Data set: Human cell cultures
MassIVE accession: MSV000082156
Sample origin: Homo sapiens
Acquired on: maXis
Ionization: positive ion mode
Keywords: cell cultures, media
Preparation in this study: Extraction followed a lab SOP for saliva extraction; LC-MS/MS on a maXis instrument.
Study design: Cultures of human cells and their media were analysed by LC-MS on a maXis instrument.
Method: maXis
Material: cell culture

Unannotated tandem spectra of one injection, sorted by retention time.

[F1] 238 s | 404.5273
m/z | Relative intensity
:-: | :-:
393.029 | 191
392.023 | 245
391.036 | 128
355.065 | 174
274.098 | 274
273.090 | 999
261.022 | 328
257.097 | 118
255.080 | 140
232.082 | 156

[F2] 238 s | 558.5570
m/z | Relative intensity
:-: | :-:
383.029 | 98
382.025 | 133
357.062 | 136
356.065 | 239
355.063 | 999
345.029 | 146
274.096 | 152
261.025 | 518
245.097 | 130
215.086 | 101

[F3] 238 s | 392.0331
m/z | Relative intensity
:-: | :-:
392.033 | 442
355.063 | 541
347.031 | 170
278.035 | 223
273.093 | 999
261.022 | 467
257.096 | 226
255.084 | 173
249.006 | 230
226.083 | 175

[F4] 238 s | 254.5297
m/z | Relative intensity
:-: | :-:
245.093 | 642
244.087 | 999
226.091 | 270
215.080 | 353
195.913 | 256
146.963 | 301
128.952 | 364
117.958 | 230
113.967 | 458
85.099 | 303

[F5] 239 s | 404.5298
m/z | Relative intensity
:-: | :-:
392.035 | 231
391.024 | 222
383.031 | 332
355.059 | 296
354.049 | 233
274.098 | 219
273.089 | 999
261.024 | 338
255.078 | 206
226.077 | 264

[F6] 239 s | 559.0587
m/z | Relative intensity
:-: | :-:
392.038 | 113
383.025 | 106
356.081 | 167
355.064 | 999
289.034 | 107
273.089 | 374
262.018 | 170
261.018 | 661
197.062 | 99
141.979 | 97

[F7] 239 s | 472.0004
m/z | Relative intensity
:-: | :-:
392.049 | 834
374.978 | 494
362.031 | 649
355.053 | 535
316.021 | 489
275.097 | 546
273.094 | 999
257.105 | 731
244.091 | 726
232.093 | 551

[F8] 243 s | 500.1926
m/z | Relative intensity
:-: | :-:
474.001 | 170
341.155 | 359
335.100 | 229
217.072 | 156
176.077 | 161
166.088 | 986
163.043 | 148
160.042 | 999
148.078 | 135
120.082 | 329

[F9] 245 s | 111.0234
m/z | Relative intensity
:-: | :-:
109.018 | 356
106.011 | 364
99.016 | 403
98.963 | 283
98.004 | 501
97.012 | 999

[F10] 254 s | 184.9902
m/z | Relative intensity
:-: | :-:
179.989 | 426
169.064 | 197
167.103 | 311
161.973 | 999
140.998 | 300
132.966 | 223
116.976 | 209
115.964 | 209
114.955 | 359
102.949 | 220

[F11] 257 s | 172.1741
m/z | Relative intensity
:-: | :-:
172.174 | 999
155.928 | 188
148.977 | 364
135.931 | 149
130.966 | 625

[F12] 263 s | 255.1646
m/z | Relative intensity
:-: | :-:
253.084 | 193
251.913 | 999
233.935 | 224
233.904 | 449
195.128 | 366
176.151 | 250
168.921 | 233
159.129 | 204
156.892 | 514
121.100 | 236

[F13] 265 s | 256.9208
m/z | Relative intensity
:-: | :-:
253.888 | 366
252.903 | 319
251.912 | 777
246.918 | 414
235.859 | 401
233.899 | 999
232.991 | 380
228.899 | 611
224.919 | 519
197.195 | 449

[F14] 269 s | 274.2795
m/z | Relative intensity
:-: | :-:
271.070 | 425
256.257 | 999
244.088 | 366
243.081 | 371
230.249 | 298
230.033 | 411
227.172 | 335
226.077 | 411
222.051 | 475
202.070 | 316

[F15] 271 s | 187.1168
m/z | Relative intensity
:-: | :-:
131.082 | 228
127.109 | 195
117.958 | 172
116.954 | 190
106.044 | 177
105.145 | 46
105.033 | 999
99.063 | 356

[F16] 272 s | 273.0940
m/z | Relative intensity
:-: | :-:
273.091 | 999
271.072 | 145
256.088 | 77
249.887 | 115
248.901 | 92
187.023 | 113
186.954 | 120

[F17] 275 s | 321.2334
m/z | Relative intensity
:-: | :-:
319.173 | 94
174.064 | 63
172.149 | 109
171.140 | 999
171.011 | 68
160.042 | 67

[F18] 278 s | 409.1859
m/z | Relative intensity
:-: | :-:
409.184 | 740
337.101 | 173
336.121 | 143
335.104 | 381
250.143 | 238
220.037 | 269
218.065 | 146
217.070 | 367
176.073 | 136
160.042 | 999

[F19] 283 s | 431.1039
m/z | Relative intensity
:-: | :-:
388.878 | 125
275.095 | 166
274.097 | 999
273.092 | 938
258.104 | 149
257.098 | 475
255.080 | 157
195.132 | 118
181.066 | 195
83.051 | 114

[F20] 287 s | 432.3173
m/z | Relative intensity
:-: | :-:
416.309 | 183
415.315 | 417
414.294 | 999
392.737 | 183
374.701 | 242
355.715 | 197
330.782 | 143
297.259 | 178
191.991 | 194
163.110 | 180

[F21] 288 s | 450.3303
m/z | Relative intensity
:-: | :-:
432.311 | 439
415.291 | 999
414.315 | 384
339.270 | 290
333.045 | 306
323.892 | 294
310.127 | 357
203.172 | 270
191.037 | 341
184.843 | 294

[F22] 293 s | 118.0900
m/z | Relative intensity
:-: | :-:
118.507 | 49
118.089 | 999
118.052 | 146
117.956 | 125

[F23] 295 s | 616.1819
m/z | Relative intensity
:-: | :-:
616.176 | 999
614.176 | 196
577.633 | 117
558.173 | 152
557.156 | 443
536.755 | 193
510.313 | 131
499.155 | 183
498.154 | 305
201.958 | 127

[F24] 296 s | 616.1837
m/z | Relative intensity
:-: | :-:
616.176 | 999
614.170 | 110
559.151 | 203
558.165 | 323
557.156 | 540
498.150 | 259
497.136 | 197
385.228 | 124
356.182 | 101
280.072 | 102

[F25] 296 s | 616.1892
m/z | Relative intensity
:-: | :-:
614.172 | 389
558.162 | 299
557.156 | 999
528.115 | 118
510.116 | 169
499.197 | 173
499.160 | 166
498.146 | 200
470.109 | 196
254.083 | 195

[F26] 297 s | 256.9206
m/z | Relative intensity
:-: | :-:
253.908 | 208
251.914 | 999
237.031 | 218
233.898 | 366
225.882 | 435
221.194 | 201
217.885 | 237
216.893 | 373
215.887 | 425
169.862 | 241

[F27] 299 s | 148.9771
m/z | Relative intensity
:-: | :-:
148.979 | 999
130.964 | 371
126.974 | 339
116.976 | 339

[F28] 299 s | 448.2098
m/z | Relative intensity
:-: | :-:
404.254 | 54
404.141 | 388
403.146 | 999
401.403 | 41
360.155 | 74
359.162 | 80
297.134 | 37
283.055 | 88
147.082 | 458
119.092 | 38

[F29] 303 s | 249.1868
m/z | Relative intensity
:-: | :-:
231.152 | 122
191.014 | 806
169.051 | 999
148.081 | 642
105.070 | 836

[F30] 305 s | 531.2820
m/z | Relative intensity
:-: | :-:
489.767 | 108
415.211 | 288
307.104 | 122
291.969 | 125
264.126 | 108
169.049 | 110
157.102 | 123
135.075 | 132
129.055 | 175
119.085 | 999

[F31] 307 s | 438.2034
m/z | Relative intensity
:-: | :-:
438.197 | 999
436.225 | 277
411.264 | 206
351.821 | 194
341.829 | 206
284.866 | 256
223.896 | 466
191.970 | 400
121.106 | 256

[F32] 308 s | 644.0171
m/z | Relative intensity
:-: | :-:
644.015 | 999
597.709 | 183
587.041 | 289
540.922 | 129
462.996 | 196
446.755 | 222
407.686 | 225
398.246 | 209
372.711 | 273
360.703 | 231

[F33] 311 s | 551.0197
m/z | Relative intensity
:-: | :-:
538.996 | 251
527.995 | 999
487.735 | 217
450.655 | 254
428.774 | 231
347.707 | 231
249.895 | 217
234.918 | 215
132.976 | 271
115.963 | 257

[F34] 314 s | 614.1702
m/z | Relative intensity
:-: | :-:
614.163 | 999
589.032 | 216
564.784 | 216
557.154 | 450
554.129 | 273
536.263 | 201
514.169 | 251
498.144 | 462
383.806 | 224
221.101 | 216

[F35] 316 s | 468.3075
m/z | Relative intensity
:-: | :-:
431.900 | 91
427.060 | 95
388.953 | 131
386.796 | 89
326.305 | 131
286.242 | 131
269.030 | 96
232.021 | 87
186.082 | 134
184.074 | 999

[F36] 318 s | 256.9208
m/z | Relative intensity
:-: | :-:
251.909 | 315
235.008 | 180
234.904 | 310
233.901 | 999
229.896 | 183
216.953 | 148
215.927 | 218
195.877 | 153
167.069 | 168
115.963 | 168

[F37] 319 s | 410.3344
m/z | Relative intensity
:-: | :-:
376.293 | 254
359.294 | 187
358.282 | 212
357.273 | 999
339.272 | 202
249.853 | 185
243.207 | 225
187.115 | 210
181.123 | 422
123.082 | 234

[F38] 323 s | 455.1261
m/z | Relative intensity
:-: | :-:
430.745 | 261
419.114 | 261
416.103 | 519
241.031 | 434
203.037 | 265
176.944 | 292
160.045 | 999
153.019 | 311
132.971 | 300
116.029 | 269

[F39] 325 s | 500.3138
m/z | Relative intensity
:-: | :-:
482.292 | 242
467.772 | 139
465.288 | 213
464.282 | 999
288.129 | 122
265.205 | 127
208.071 | 122
177.127 | 178
137.097 | 117
126.016 | 197

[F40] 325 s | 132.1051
m/z | Relative intensity
:-: | :-:
132.102 | 999
91.938 | 29
86.097 | 775

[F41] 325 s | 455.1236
m/z | Relative intensity
:-: | :-:
434.276 | 255
416.097 | 999
415.051 | 233
335.114 | 380
297.095 | 247
241.028 | 223
217.062 | 282
161.040 | 240
160.040 | 769
114.035 | 247

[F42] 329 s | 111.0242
m/z | Relative intensity
:-: | :-:
109.021 | 270
100.013 | 864
87.006 | 999

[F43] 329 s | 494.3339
m/z | Relative intensity
:-: | :-:
494.332 | 372
492.277 | 105
450.954 | 135
416.009 | 96
370.685 | 87
345.055 | 159
224.983 | 94
185.073 | 208
184.072 | 999
125.001 | 162

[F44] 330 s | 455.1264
m/z | Relative intensity
:-: | :-:
453.320 | 197
417.091 | 188
416.094 | 525
335.108 | 215
295.080 | 202
241.029 | 202
202.033 | 199
161.043 | 234
160.045 | 999
120.089 | 307

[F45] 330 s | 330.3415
m/z | Relative intensity
:-: | :-:
312.319 | 496
274.185 | 451
269.261 | 407
258.877 | 999
253.889 | 407
245.229 | 362
204.022 | 429
135.117 | 754
129.052 | 592
106.082 | 762

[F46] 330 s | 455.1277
m/z | Relative intensity
:-: | :-:
417.099 | 230
416.092 | 328
388.025 | 280
241.031 | 312
217.066 | 244
209.121 | 195
177.034 | 216
176.066 | 264
161.056 | 242
160.045 | 999

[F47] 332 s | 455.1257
m/z | Relative intensity
:-: | :-:
422.506 | 211
417.095 | 346
416.092 | 888
367.847 | 221
253.063 | 305
241.035 | 375
217.062 | 257
175.082 | 265
160.043 | 999
116.074 | 213

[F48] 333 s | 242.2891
m/z | Relative intensity
:-: | :-:
242.286 | 999
225.181 | 139
184.888 | 111
135.971 | 177
99.043 | 135

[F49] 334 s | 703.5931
m/z | Relative intensity
:-: | :-:
701.592 | 104
664.104 | 118
614.353 | 125
611.443 | 110
424.892 | 115
366.138 | 123
230.817 | 103
197.163 | 108
184.071 | 999
84.048 | 140

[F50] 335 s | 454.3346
m/z | Relative intensity
:-: | :-:
454.328 | 954
416.103 | 396
370.089 | 263
240.110 | 292
176.072 | 406
171.122 | 236
160.043 | 999
147.081 | 317
114.042 | 251
104.108 | 630

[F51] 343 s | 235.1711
m/z | Relative intensity
:-: | :-:
235.171 | 999
230.930 | 135
217.094 | 178
215.919 | 121
193.080 | 123
186.896 | 163
179.109 | 159
156.893 | 108
151.938 | 147
142.856 | 37

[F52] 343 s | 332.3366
m/z | Relative intensity
:-: | :-:
332.339 | 797
310.861 | 355
301.793 | 336
240.271 | 461
239.814 | 413
230.978 | 447
213.242 | 418
212.238 | 999
193.984 | 423
119.088 | 351

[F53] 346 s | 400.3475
m/z | Relative intensity
:-: | :-:
400.348 | 999
378.986 | 125
360.990 | 105
290.922 | 115
258.122 | 58
255.820 | 53
248.985 | 92
240.109 | 44
223.089 | 68

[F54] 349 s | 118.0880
m/z | Relative intensity
:-: | :-:
118.086 | 999
117.962 | 112

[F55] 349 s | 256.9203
m/z | Relative intensity
:-: | :-:
251.905 | 245
239.119 | 227
234.893 | 292
233.959 | 245
233.898 | 999
217.885 | 498
215.893 | 429
210.883 | 191
207.876 | 323
115.962 | 175

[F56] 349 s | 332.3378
m/z | Relative intensity
:-: | :-:
317.307 | 409
313.207 | 441
308.909 | 527
291.195 | 348
267.840 | 372
240.269 | 999
231.987 | 385
205.027 | 428
161.927 | 354
91.059 | 602

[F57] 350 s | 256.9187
m/z | Relative intensity
:-: | :-:
251.910 | 699
250.910 | 300
235.875 | 483
233.897 | 999
215.915 | 305
189.871 | 334
171.851 | 339
153.132 | 415
115.959 | 686
111.080 | 309

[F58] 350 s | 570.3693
m/z | Relative intensity
:-: | :-:
539.489 | 56
527.999 | 126
444.787 | 101
434.941 | 105
431.348 | 111
351.719 | 214
320.201 | 187
192.190 | 177
185.082 | 142
184.076 | 999

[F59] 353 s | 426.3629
m/z | Relative intensity
:-: | :-:
426.359 | 999
423.730 | 142
384.003 | 94
370.844 | 158
314.853 | 94
296.170 | 120
206.066 | 152
174.145 | 116
157.094 | 124
85.033 | 132

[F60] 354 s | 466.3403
m/z | Relative intensity
:-: | :-:
418.828 | 308
348.218 | 292
286.859 | 292
278.044 | 394
269.051 | 286
255.054 | 400
181.022 | 351
162.951 | 524
141.964 | 367
104.111 | 999

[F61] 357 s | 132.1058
m/z | Relative intensity
:-: | :-:
132.105 | 999
117.965 | 233
115.962 | 108
114.975 | 180
113.966 | 310
91.935 | 136

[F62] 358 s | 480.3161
m/z | Relative intensity
:-: | :-:
480.321 | 584
478.255 | 415
434.273 | 338
392.885 | 362
372.036 | 318
340.317 | 346
339.290 | 999
277.143 | 362
169.132 | 318
100.115 | 431

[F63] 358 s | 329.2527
m/z | Relative intensity
:-: | :-:
329.248 | 999
327.247 | 356
327.147 | 391
290.858 | 400
264.896 | 346
259.187 | 534
251.998 | 495
237.152 | 356
221.954 | 361
123.120 | 564

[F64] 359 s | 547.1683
m/z | Relative intensity
:-: | :-:
547.163 | 436
534.615 | 171
528.366 | 173
528.000 | 191
454.788 | 187
410.027 | 141
379.895 | 176
185.068 | 192
184.075 | 999
104.108 | 365

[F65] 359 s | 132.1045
m/z | Relative intensity
:-: | :-:
132.102 | 999
118.969 | 116
115.960 | 95
115.888 | 106
114.960 | 183
113.966 | 90
111.025 | 218
86.097 | 920

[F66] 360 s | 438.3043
m/z | Relative intensity
:-: | :-:
420.275 | 404
398.809 | 338
371.228 | 364
295.144 | 395
280.898 | 400
267.277 | 742
266.282 | 999
257.976 | 382
165.911 | 426
84.960 | 364

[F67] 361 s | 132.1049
m/z | Relative intensity
:-: | :-:
132.103 | 999
97.954 | 223
88.005 | 427
86.098 | 470

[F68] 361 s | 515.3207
m/z | Relative intensity
:-: | :-:
479.321 | 164
478.335 | 184
459.245 | 999
393.178 | 101
314.271 | 144
313.275 | 281
293.163 | 118
187.052 | 103
146.981 | 143
104.108 | 484

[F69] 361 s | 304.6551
m/z | Relative intensity
:-: | :-:
300.008 | 888
274.018 | 965
273.995 | 999
201.016 | 837
196.951 | 794
127.961 | 973
126.985 | 845
121.104 | 802
121.013 | 743
93.078 | 862

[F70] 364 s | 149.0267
m/z | Relative intensity
:-: | :-:
129.949 | 999
112.958 | 493

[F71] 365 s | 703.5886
m/z | Relative intensity
:-: | :-:
696.936 | 35
682.031 | 47
588.814 | 68
465.233 | 44
353.270 | 41
331.087 | 34
324.109 | 47
294.144 | 50
185.065 | 60
184.073 | 999

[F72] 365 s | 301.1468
m/z | Relative intensity
:-: | :-:
301.147 | 999
299.192 | 165
260.160 | 194
258.922 | 284
258.883 | 227
253.910 | 168
245.073 | 170
228.898 | 227
207.878 | 197
175.100 | 221

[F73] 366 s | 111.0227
m/z | Relative intensity
:-: | :-:
109.021 | 999
107.013 | 612
106.018 | 690
100.010 | 502
78.999 | 478

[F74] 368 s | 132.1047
m/z | Relative intensity
:-: | :-:
132.104 | 999
86.095 | 374

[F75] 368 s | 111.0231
m/z | Relative intensity
:-: | :-:
106.019 | 999
100.956 | 704
100.106 | 243
99.949 | 643
98.963 | 791

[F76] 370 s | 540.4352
m/z | Relative intensity
:-: | :-:
540.432 | 353
538.421 | 237
525.403 | 169
485.269 | 329
476.799 | 221
225.119 | 195
192.959 | 336
184.074 | 214
123.116 | 179
104.109 | 999

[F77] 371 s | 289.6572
m/z | Relative intensity
:-: | :-:
272.994 | 280
264.994 | 286
256.033 | 301
243.117 | 299
240.097 | 707
210.961 | 323
184.077 | 999
166.067 | 250
130.998 | 268
107.086 | 311

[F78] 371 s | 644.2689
m/z | Relative intensity
:-: | :-:
596.887 | 765
581.018 | 654
558.609 | 475
542.339 | 555
248.064 | 567
230.912 | 654
227.964 | 555
185.074 | 456
104.110 | 456
102.094 | 999

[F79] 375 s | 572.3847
m/z | Relative intensity
:-: | :-:
570.335 | 600
550.659 | 677
446.755 | 625
370.700 | 600
361.921 | 808
276.975 | 703
184.071 | 834
178.113 | 895
137.125 | 617
117.960 | 999

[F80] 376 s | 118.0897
m/z | Relative intensity
:-: | :-:
118.089 | 999
114.957 | 131

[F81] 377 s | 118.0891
m/z | Relative intensity
:-: | :-:
118.088 | 999
114.956 | 124
100.111 | 50

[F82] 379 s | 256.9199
m/z | Relative intensity
:-: | :-:
253.900 | 322
251.915 | 217
250.903 | 232
233.898 | 999
232.905 | 266
215.884 | 460
210.891 | 213
157.872 | 273
141.129 | 329
123.127 | 303

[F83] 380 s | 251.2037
m/z | Relative intensity
:-: | :-:
233.188 | 639
215.932 | 918
191.181 | 763
178.123 | 645
153.093 | 999
147.191 | 534
139.077 | 757
137.131 | 490
112.121 | 515
107.092 | 639

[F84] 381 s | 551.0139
m/z | Relative intensity
:-: | :-:
549.361 | 744
548.361 | 999
544.693 | 406
526.488 | 442
300.818 | 310
220.090 | 486
212.130 | 310
184.073 | 812
159.024 | 322
104.107 | 561

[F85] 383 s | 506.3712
m/z | Relative intensity
:-: | :-:
506.365 | 999
473.310 | 105
466.165 | 82
282.878 | 112
240.102 | 79
199.072 | 108
184.077 | 154
181.025 | 171
166.061 | 124
104.111 | 173

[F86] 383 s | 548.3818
m/z | Relative intensity
:-: | :-:
548.374 | 999
530.374 | 151
529.089 | 132
470.764 | 124
465.834 | 135
422.702 | 127
383.946 | 132
184.074 | 857
135.118 | 120
104.110 | 445

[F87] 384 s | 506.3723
m/z | Relative intensity
:-: | :-:
461.266 | 542
428.986 | 387
389.889 | 329
335.825 | 298
224.099 | 333
222.005 | 372
184.076 | 999
105.107 | 318
104.122 | 453
104.107 | 930

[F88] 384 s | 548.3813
m/z | Relative intensity
:-: | :-:
548.386 | 999
536.985 | 287
471.270 | 298
365.715 | 339
360.926 | 287
324.275 | 226
258.114 | 370
227.853 | 359
184.076 | 558
104.110 | 445

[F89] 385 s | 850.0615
m/z | Relative intensity
:-: | :-:
830.389 | 589
809.009 | 357
808.001 | 999
765.733 | 277
760.188 | 464
711.162 | 300
593.327 | 285
266.221 | 280
214.060 | 333
86.098 | 274

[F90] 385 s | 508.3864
m/z | Relative intensity
:-: | :-:
506.362 | 303
506.287 | 132
434.474 | 113
424.005 | 150
415.270 | 128
399.476 | 122
184.073 | 773
122.026 | 120
105.120 | 128
104.108 | 999

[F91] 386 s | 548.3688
m/z | Relative intensity
:-: | :-:
548.364 | 999
536.990 | 316
527.989 | 595
473.785 | 336
470.491 | 330
450.460 | 272
387.742 | 326
372.767 | 431
184.074 | 799
104.112 | 377

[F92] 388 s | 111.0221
m/z | Relative intensity
:-: | :-:
109.021 | 999
108.986 | 109
106.014 | 348
100.014 | 432
87.006 | 508
84.046 | 474

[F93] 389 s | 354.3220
m/z | Relative intensity
:-: | :-:
343.113 | 250
332.308 | 262
331.307 | 999
313.159 | 260
305.847 | 307
264.277 | 462
184.072 | 919
182.905 | 260
102.088 | 262
85.103 | 337

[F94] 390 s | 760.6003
m/z | Relative intensity
:-: | :-:
758.567 | 92
728.386 | 44
705.090 | 51
649.692 | 45
559.320 | 70
518.311 | 93
240.029 | 48
187.072 | 56
185.079 | 44
184.075 | 999

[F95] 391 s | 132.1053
m/z | Relative intensity
:-: | :-:
132.104 | 919
120.026 | 36
117.987 | 152
113.964 | 119
106.014 | 181
86.099 | 999

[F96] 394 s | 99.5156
m/z | Relative intensity
:-: | :-:
99.513 | 999
97.011 | 634
88.512 | 881
88.005 | 457
79.566 | 81
79.380 | 226

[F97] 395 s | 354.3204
m/z | Relative intensity
:-: | :-:
308.894 | 341
290.780 | 341
265.272 | 999
264.267 | 724
184.078 | 416
174.056 | 316
166.906 | 366
160.044 | 670
125.004 | 608
113.080 | 425

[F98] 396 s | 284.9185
m/z | Relative intensity
:-: | :-:
279.898 | 151
263.880 | 348
261.894 | 999
243.887 | 147
230.864 | 197
226.973 | 180
220.865 | 246
204.865 | 166
203.958 | 162
95.086 | 216

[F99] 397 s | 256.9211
m/z | Relative intensity
:-: | :-:
251.915 | 651
251.844 | 258
239.883 | 258
237.188 | 139
233.941 | 619
233.902 | 999
215.891 | 483
181.003 | 122
157.112 | 168
115.962 | 290

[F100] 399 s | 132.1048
m/z | Relative intensity
:-: | :-:
132.101 | 924
117.960 | 253
115.970 | 122
114.953 | 108
113.016 | 137
111.020 | 413
100.012 | 403
87.098 | 144
86.100 | 999
85.919 | 103
